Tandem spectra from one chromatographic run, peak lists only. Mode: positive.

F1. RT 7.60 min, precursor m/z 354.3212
97.049 73 | 113.082 74 | 117.073 167 | 127.101 70 | 156.153 81 |
313.293 86 | 331.305 196 | 332.312 100 | 333.306 91 | 354.320 999

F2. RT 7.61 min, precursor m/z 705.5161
97.101 11 | 316.731 12 | 647.467 12 | 650.408 39 | 650.926 36 |
672.426 17 | 672.936 11 | 673.432 15 | 702.561 11 | 705.508 999

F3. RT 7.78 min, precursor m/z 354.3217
85.045 80 | 99.061 167 | 113.082 88 | 129.077 80 | 228.122 77 |
313.292 246 | 331.298 341 | 332.307 120 | 333.293 83 | 354.317 999

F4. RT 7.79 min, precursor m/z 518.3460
113.073 219 | 185.199 233 | 228.128 211 | 238.816 194 | 372.298 206 |
387.239 223 | 452.792 256 | 515.851 192 | 516.346 260 | 518.344 999

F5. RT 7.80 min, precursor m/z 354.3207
99.062 111 | 117.072 140 | 131.090 83 | 228.119 99 | 313.299 191 |
314.295 159 | 331.301 462 | 332.311 137 | 352.393 158 | 354.319 999

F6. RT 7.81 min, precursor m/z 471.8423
169.205 563 | 177.161 531 | 185.186 531 | 205.141 519 | 221.140 955 |
223.250 544 | 287.259 999 | 300.055 885 | 396.154 569 | 464.370 689

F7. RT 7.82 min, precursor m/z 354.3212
99.067 104 | 111.063 70 | 114.093 68 | 228.117 81 | 295.287 105 |
313.293 188 | 314.303 73 | 331.302 630 | 336.304 142 | 354.321 999

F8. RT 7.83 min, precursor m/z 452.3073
146.089 111 | 158.958 142 | 184.105 111 | 195.121 136 | 199.997 133 |
239.149 122 | 286.859 117 | 304.108 166 | 441.313 171 | 452.306 999

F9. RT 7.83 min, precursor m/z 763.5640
117.091 876 | 276.158 561 | 375.309 587 | 379.310 651 | 438.271 657 |
468.068 593 | 498.994 741 | 678.914 780 | 744.112 651 | 761.512 999

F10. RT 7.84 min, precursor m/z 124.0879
105.957 66 | 116.879 16 | 124.089 999

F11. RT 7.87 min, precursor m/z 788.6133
89.064 107 | 111.121 46 | 133.085 68 | 177.109 57 | 205.146 44 |
283.168 44 | 382.060 44 | 432.258 52 | 477.319 61 | 788.615 999

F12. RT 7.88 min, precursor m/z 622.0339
413.976 56 | 456.992 59 | 481.371 58 | 540.002 159 | 618.457 114 |
619.388 96 | 619.433 98 | 619.931 169 | 620.415 193 | 622.031 999

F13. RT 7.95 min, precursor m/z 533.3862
89.076 36 | 154.042 27 | 237.117 24 | 256.827 24 | 343.207 29 |
444.286 32 | 530.409 140 | 531.339 47 | 531.400 53 | 533.382 999

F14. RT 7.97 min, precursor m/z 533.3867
129.133 32 | 255.160 26 | 271.157 49 | 299.213 21 | 325.728 26 |
325.822 23 | 447.264 31 | 530.416 116 | 531.363 27 | 533.384 999

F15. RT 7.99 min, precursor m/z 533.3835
101.091 67 | 117.093 81 | 178.114 58 | 229.118 68 | 310.034 61 |
447.269 61 | 530.416 530 | 531.359 155 | 531.420 144 | 533.377 999

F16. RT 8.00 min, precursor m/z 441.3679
135.117 517 | 188.149 427 | 201.166 531 | 205.152 418 | 233.182 328 |
243.211 427 | 284.235 324 | 349.302 319 | 423.363 999 | 424.363 365

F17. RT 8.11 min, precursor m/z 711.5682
89.060 435 | 117.094 284 | 133.087 327 | 257.250 799 | 309.195 213 |
325.258 220 | 363.311 267 | 403.337 234 | 708.468 999 | 708.966 835

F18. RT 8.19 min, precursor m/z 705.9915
131.112 500 | 133.086 999 | 140.900 433 | 223.929 438 | 620.903 495 |
664.450 833 | 674.927 605 | 703.374 471 | 703.480 519 | 704.463 766

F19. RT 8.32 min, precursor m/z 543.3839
89.060 730 | 99.120 335 | 133.086 999 | 177.108 370 | 179.118 349 |
308.236 326 | 377.216 597 | 419.227 529 | 540.843 555 | 543.384 969

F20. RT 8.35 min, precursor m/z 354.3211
111.119 173 | 113.080 207 | 131.090 231 | 138.907 287 | 228.123 345 |
261.220 194 | 313.294 216 | 315.305 189 | 331.306 999 | 335.299 180

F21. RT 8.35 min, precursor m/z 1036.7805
133.086 379 | 177.111 158 | 228.125 133 | 341.340 117 | 510.341 117 |
566.785 125 | 591.302 117 | 875.811 121 | 976.732 162 | 1036.782 999

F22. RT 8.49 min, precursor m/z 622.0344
233.171 52 | 290.924 56 | 329.957 54 | 333.227 52 | 373.963 59 |
393.970 50 | 475.987 86 | 477.983 84 | 520.294 60 | 622.028 999

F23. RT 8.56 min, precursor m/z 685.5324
117.094 186 | 177.127 99 | 191.143 83 | 261.222 999 | 262.217 168 |
309.204 79 | 319.261 567 | 320.276 126 | 377.307 131 | 683.951 108

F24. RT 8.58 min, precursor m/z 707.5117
117.076 14 | 175.136 12 | 228.125 31 | 233.180 13 | 649.428 13 |
663.450 11 | 704.526 22 | 704.571 24 | 705.487 56 | 707.508 999

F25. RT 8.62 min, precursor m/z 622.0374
99.081 52 | 227.930 80 | 228.135 54 | 290.921 74 | 352.944 52 |
393.969 82 | 538.005 53 | 540.012 139 | 619.474 68 | 622.029 999

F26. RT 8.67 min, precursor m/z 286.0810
80.939 200 | 82.942 165 | 150.138 110 | 153.159 134 | 228.074 141 |
228.124 999 | 229.110 129 | 257.165 108 | 284.277 197 | 284.326 681

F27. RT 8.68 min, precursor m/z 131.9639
121.966 999 | 131.961 562

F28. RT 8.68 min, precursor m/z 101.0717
100.114 186 | 100.142 191 | 101.072 999

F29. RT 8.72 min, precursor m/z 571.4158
101.097 174 | 115.112 429 | 117.090 567 | 173.156 999 | 228.123 298 |
231.176 156 | 233.177 157 | 272.214 146 | 347.282 163 | 369.265 234

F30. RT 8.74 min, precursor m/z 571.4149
81.034 225 | 101.099 270 | 115.110 301 | 173.155 999 | 228.122 840 |
255.154 370 | 362.742 188 | 371.258 199 | 429.279 491 | 561.405 323

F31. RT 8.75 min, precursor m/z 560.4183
97.102 291 | 101.095 414 | 115.113 999 | 117.089 985 | 167.082 285 |
173.159 378 | 174.157 339 | 175.133 898 | 225.060 302 | 291.218 300

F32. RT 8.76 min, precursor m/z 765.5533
117.091 121 | 173.153 93 | 175.130 93 | 228.116 39 | 233.179 41 |
407.304 30 | 679.435 32 | 761.581 35 | 763.539 84 | 765.551 999

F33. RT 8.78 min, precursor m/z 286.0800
215.995 70 | 225.094 101 | 228.121 999 | 229.137 107 | 267.265 70 |
275.263 46 | 284.296 50 | 284.328 197 | 286.083 60

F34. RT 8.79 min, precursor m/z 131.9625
121.966 999 | 131.962 850

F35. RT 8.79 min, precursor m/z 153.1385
137.098 141 | 153.140 999

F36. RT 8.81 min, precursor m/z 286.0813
80.953 135 | 140.952 62 | 225.891 83 | 228.121 999 | 229.128 145 |
229.786 21 | 263.892 45 | 284.294 75 | 284.329 97 | 286.078 113

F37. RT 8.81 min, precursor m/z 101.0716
100.037 291 | 100.112 442 | 101.072 999

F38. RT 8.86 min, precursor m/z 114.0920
113.071 215 | 114.091 999

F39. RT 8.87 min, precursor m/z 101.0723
83.085 160 | 101.071 999

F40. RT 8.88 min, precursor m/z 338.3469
82.946 103 | 99.123 83 | 156.147 115 | 296.330 91 | 298.028 74 |
303.300 184 | 321.313 263 | 322.302 79 | 336.324 128 | 338.344 999

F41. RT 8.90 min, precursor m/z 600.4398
81.033 347 | 115.114 834 | 117.092 728 | 173.158 999 | 175.133 195 |
228.122 432 | 231.200 264 | 347.282 178 | 485.356 172 | 487.320 178

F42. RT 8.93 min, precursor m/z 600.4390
115.110 999 | 117.091 298 | 173.153 809 | 174.152 268 | 175.129 245 |
185.119 262 | 228.119 377 | 233.172 431 | 289.232 230 | 371.242 316

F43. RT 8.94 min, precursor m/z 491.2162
228.123 999 | 229.130 147 | 286.078 669 | 287.081 119 | 298.342 117 |
301.261 147 | 327.264 140 | 403.990 110 | 471.801 125 | 489.254 132

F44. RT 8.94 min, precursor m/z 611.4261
173.152 57 | 228.116 110 | 393.301 30 | 550.639 38 | 563.379 34 |
608.931 48 | 609.325 43 | 609.432 53 | 609.462 54 | 611.417 999

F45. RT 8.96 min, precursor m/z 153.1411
124.116 26 | 137.139 236 | 153.139 999

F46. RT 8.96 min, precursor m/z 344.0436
97.101 135 | 140.069 128 | 228.117 999 | 229.117 143 | 230.131 137 |
236.229 132 | 247.244 119 | 326.235 119 | 331.865 121 | 342.399 116

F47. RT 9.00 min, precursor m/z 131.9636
103.959 415 | 121.967 999 | 131.963 385

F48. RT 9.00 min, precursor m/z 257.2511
83.120 214 | 85.118 999 | 151.146 214 | 159.141 634

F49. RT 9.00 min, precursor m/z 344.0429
139.087 106 | 227.215 113 | 228.122 999 | 229.132 45 | 230.890 114 |
274.128 101 | 301.182 135 | 312.248 89 | 326.138 101

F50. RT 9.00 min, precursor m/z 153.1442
110.068 697 | 110.098 941 | 136.037 999

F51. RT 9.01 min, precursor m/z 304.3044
91.059 925 | 212.234 727 | 243.104 876 | 276.165 999 | 277.194 136

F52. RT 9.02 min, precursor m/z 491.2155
98.982 89 | 228.119 999 | 242.287 100 | 286.079 443 | 288.021 90 |
288.048 105 | 288.087 116 | 358.398 92 | 405.990 90 | 447.075 85

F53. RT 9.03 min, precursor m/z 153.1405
89.131 41 | 153.141 999

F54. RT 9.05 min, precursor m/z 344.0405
140.063 160 | 157.093 121 | 224.960 117 | 227.110 128 | 228.121 999 |
249.123 66 | 287.102 161 | 299.038 110 | 302.081 94 | 342.408 135

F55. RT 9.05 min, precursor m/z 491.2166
80.949 149 | 101.068 141 | 228.121 999 | 229.137 202 | 284.182 122 |
286.085 480 | 288.076 225 | 301.021 137 | 352.941 152 | 363.189 124

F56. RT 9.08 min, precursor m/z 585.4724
85.103 90 | 109.074 59 | 125.083 78 | 228.116 228 | 229.127 83 |
254.108 58 | 528.388 62 | 559.411 105 | 582.525 64 | 585.466 999

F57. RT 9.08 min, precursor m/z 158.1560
103.084 893 | 122.270 175 | 131.957 999

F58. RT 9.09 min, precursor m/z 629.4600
81.032 416 | 115.111 965 | 117.091 458 | 173.153 999 | 233.175 683 |
243.176 708 | 272.197 331 | 311.217 371 | 347.281 683 | 429.293 486

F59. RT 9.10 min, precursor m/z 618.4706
115.112 280 | 117.091 999 | 171.139 103 | 173.152 528 | 175.135 403 |
231.192 101 | 233.178 352 | 291.214 304 | 349.262 100 | 407.300 162

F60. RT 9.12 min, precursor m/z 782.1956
223.062 100 | 357.068 81 | 358.066 111 | 373.109 159 | 445.112 88 |
447.107 161 | 504.105 106 | 640.448 80 | 778.225 80 | 782.185 999

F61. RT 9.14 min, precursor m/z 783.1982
101.064 244 | 141.088 223 | 228.120 608 | 243.167 233 | 301.075 275 |
345.025 221 | 373.104 347 | 562.866 235 | 781.183 866 | 783.195 999

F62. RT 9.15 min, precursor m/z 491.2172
95.085 166 | 191.100 120 | 206.135 106 | 228.120 999 | 229.119 152 |
286.078 923 | 287.068 152 | 288.069 112 | 305.202 86 | 488.363 106

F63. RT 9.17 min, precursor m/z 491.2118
228.122 999 | 280.076 134 | 286.083 556 | 286.955 92 | 286.975 72 |
288.078 259 | 351.913 87 | 462.250 80 | 488.405 114 | 489.373 100

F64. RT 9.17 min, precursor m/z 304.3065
212.122 629 | 212.230 999 | 270.011 388

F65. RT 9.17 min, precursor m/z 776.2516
223.059 402 | 224.068 402 | 341.025 520 | 355.076 505 | 356.069 349 |
359.036 405 | 371.103 999 | 372.101 346 | 693.997 541 | 720.011 346

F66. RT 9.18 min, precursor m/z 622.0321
175.117 478 | 212.916 411 | 228.123 999 | 269.930 421 | 523.328 411 |
536.972 511 | 538.004 416 | 539.991 674 | 619.421 483 | 619.522 674

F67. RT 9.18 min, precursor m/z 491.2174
98.985 87 | 228.119 999 | 229.125 86 | 284.114 102 | 286.077 673 |
286.136 71 | 287.081 121 | 288.073 169 | 329.159 75 | 358.138 77

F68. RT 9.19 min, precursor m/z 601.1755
164.984 194 | 213.003 115 | 227.197 139 | 228.120 999 | 228.995 111 |
229.101 130 | 229.128 163 | 349.196 117 | 449.283 115 | 599.434 112

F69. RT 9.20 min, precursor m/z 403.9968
202.096 256 | 228.122 999 | 276.043 260 | 288.082 165 | 339.782 224 |
367.315 116

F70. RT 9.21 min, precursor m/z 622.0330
228.115 87 | 282.287 82 | 284.043 83 | 352.944 95 | 413.990 109 |
475.988 78 | 477.972 79 | 619.426 98 | 620.450 80 | 622.025 999

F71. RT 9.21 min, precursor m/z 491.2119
80.952 127 | 127.155 153 | 183.176 117 | 198.988 125 | 228.122 986 |
229.127 148 | 286.076 999 | 286.125 162 | 298.341 261 | 363.362 125

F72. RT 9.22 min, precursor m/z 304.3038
203.078 143 | 212.235 528 | 285.063 180 | 304.300 999

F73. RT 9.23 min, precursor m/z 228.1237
153.279 10 | 175.120 32 | 228.121 999

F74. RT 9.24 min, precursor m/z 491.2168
107.962 155 | 161.029 165 | 228.119 995 | 229.126 103 | 286.082 999 |
287.011 89 | 288.070 83 | 435.375 131 | 435.978 135 | 489.287 149

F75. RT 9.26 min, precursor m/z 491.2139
228.120 999 | 229.126 118 | 286.084 457 | 287.072 63 | 288.077 112 |
289.184 58 | 293.992 78 | 323.187 58 | 345.359 69 | 471.480 103

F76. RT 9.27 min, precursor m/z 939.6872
228.122 494 | 265.249 400 | 533.313 423 | 559.524 605 | 635.241 417 |
770.177 634 | 854.582 405 | 910.618 429 | 911.045 564 | 935.715 999

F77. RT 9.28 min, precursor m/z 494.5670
145.096 31 | 193.174 27 | 228.121 112 | 229.122 37 | 229.202 37 |
270.316 38 | 286.073 49 | 288.078 76 | 298.350 30 | 494.566 999

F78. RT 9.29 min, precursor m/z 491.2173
107.966 96 | 228.121 999 | 228.240 101 | 228.742 107 | 229.113 118 |
270.323 113 | 286.073 248 | 288.074 434 | 321.045 143 | 488.223 124

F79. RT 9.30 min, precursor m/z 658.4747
115.114 436 | 117.099 765 | 173.157 676 | 214.160 586 | 228.125 999 |
231.197 444 | 272.698 586 | 429.279 379 | 485.360 323 | 544.395 392

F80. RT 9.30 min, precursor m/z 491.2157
228.120 999 | 229.120 179 | 251.043 90 | 286.079 657 | 287.083 213 |
288.084 216 | 296.333 63 | 330.952 65 | 388.019 87 | 457.392 81

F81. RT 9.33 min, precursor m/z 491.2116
228.120 999 | 230.124 120 | 286.079 307 | 287.088 100 | 288.061 106 |
421.239 111 | 447.341 101 | 475.411 148 | 488.366 81 | 489.358 101

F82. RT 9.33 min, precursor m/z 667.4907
137.110 280 | 173.161 919 | 206.137 250 | 228.123 999 | 233.178 339 |
243.170 294 | 383.992 311 | 458.808 250 | 658.994 294 | 667.491 866

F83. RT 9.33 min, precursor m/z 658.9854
115.107 964 | 173.156 999 | 190.040 513 | 228.112 565 | 229.123 452 |
292.220 417 | 330.230 560 | 347.286 534 | 485.344 456 | 487.334 469

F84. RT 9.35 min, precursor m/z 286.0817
224.081 74 | 227.003 57 | 228.076 94 | 228.119 999 | 229.127 211 |
230.134 73 | 244.174 80 | 269.144 61 | 284.307 152 | 284.343 72

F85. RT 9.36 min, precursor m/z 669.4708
119.099 668 | 206.141 693 | 214.165 937 | 228.112 955 | 272.699 524 |
350.290 531 | 397.314 512 | 555.413 618 | 666.993 999 | 667.485 524

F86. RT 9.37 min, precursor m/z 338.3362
100.072 100 | 111.112 88 | 114.092 75 | 219.207 70 | 227.014 103 |
228.118 47 | 256.125 90 | 320.289 47 | 321.325 92 | 338.337 999

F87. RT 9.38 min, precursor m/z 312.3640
142.943 524 | 228.121 999 | 255.155 131 | 292.260 251 | 294.240 306 |
310.300 262

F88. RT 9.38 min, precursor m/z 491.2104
225.121 86 | 228.121 999 | 229.126 74 | 250.194 105 | 261.122 71 |
286.080 515 | 287.081 126 | 288.083 272 | 323.166 71 | 371.107 90

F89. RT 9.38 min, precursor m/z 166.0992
125.090 193 | 166.098 999

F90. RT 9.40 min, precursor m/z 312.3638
163.084 338 | 211.172 220 | 228.126 732 | 277.099 318 | 293.241 236 |
310.307 999

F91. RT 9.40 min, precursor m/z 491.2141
199.009 155 | 228.122 842 | 229.125 136 | 261.220 131 | 286.081 999 |
286.129 121 | 298.335 129 | 447.315 112 | 488.195 92 | 489.426 114

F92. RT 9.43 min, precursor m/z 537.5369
82.948 428 | 99.016 409 | 179.106 523 | 274.808 362 | 282.281 571 |
282.307 652 | 299.308 500 | 299.334 323 | 416.319 328 | 537.537 999

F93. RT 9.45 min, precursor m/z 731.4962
209.973 319 | 228.126 666 | 663.460 280 | 686.426 596 | 686.488 291 |
687.438 999 | 698.482 382 | 727.561 288 | 728.471 466 | 729.441 291

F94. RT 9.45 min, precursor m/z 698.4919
115.110 65 | 117.095 60 | 206.130 37 | 272.196 72 | 272.699 35 |
429.283 41 | 604.882 38 | 696.003 55 | 696.512 67 | 698.485 999

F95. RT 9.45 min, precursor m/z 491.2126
228.120 999 | 286.075 957 | 288.080 614 | 298.354 90 | 305.080 107 |
336.317 93 | 351.249 89 | 472.073 118 | 488.418 145 | 489.302 101

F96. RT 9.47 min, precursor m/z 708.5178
383.136 485 | 439.201 681 | 495.257 601 | 496.270 399 | 551.341 611 |
607.382 723 | 663.454 999 | 664.449 447 | 687.466 348 | 708.515 616

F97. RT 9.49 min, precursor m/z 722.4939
383.141 346 | 439.210 537 | 495.270 841 | 496.266 332 | 551.335 547 |
607.394 999 | 608.400 450 | 663.448 918 | 664.455 798 | 685.430 525

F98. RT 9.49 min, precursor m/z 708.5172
233.170 403 | 327.076 360 | 495.256 538 | 496.268 684 | 551.321 840 |
607.390 339 | 608.397 443 | 663.438 586 | 664.457 474 | 708.509 999

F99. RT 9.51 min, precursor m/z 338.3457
85.105 129 | 123.122 160 | 124.088 114 | 183.177 173 | 223.202 175 |
228.119 110 | 296.298 116 | 321.322 375 | 323.355 244 | 338.346 999

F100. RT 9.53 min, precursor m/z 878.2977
100.110 421 | 167.067 450 | 175.142 478 | 228.121 999 | 231.156 478 |
233.177 753 | 299.061 388 | 843.596 701 | 846.541 454 | 875.581 417

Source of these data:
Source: Homo sapiens
MS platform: maXis
Preparation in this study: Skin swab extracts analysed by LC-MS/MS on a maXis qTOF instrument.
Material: skin swab extract
Data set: skin swabs
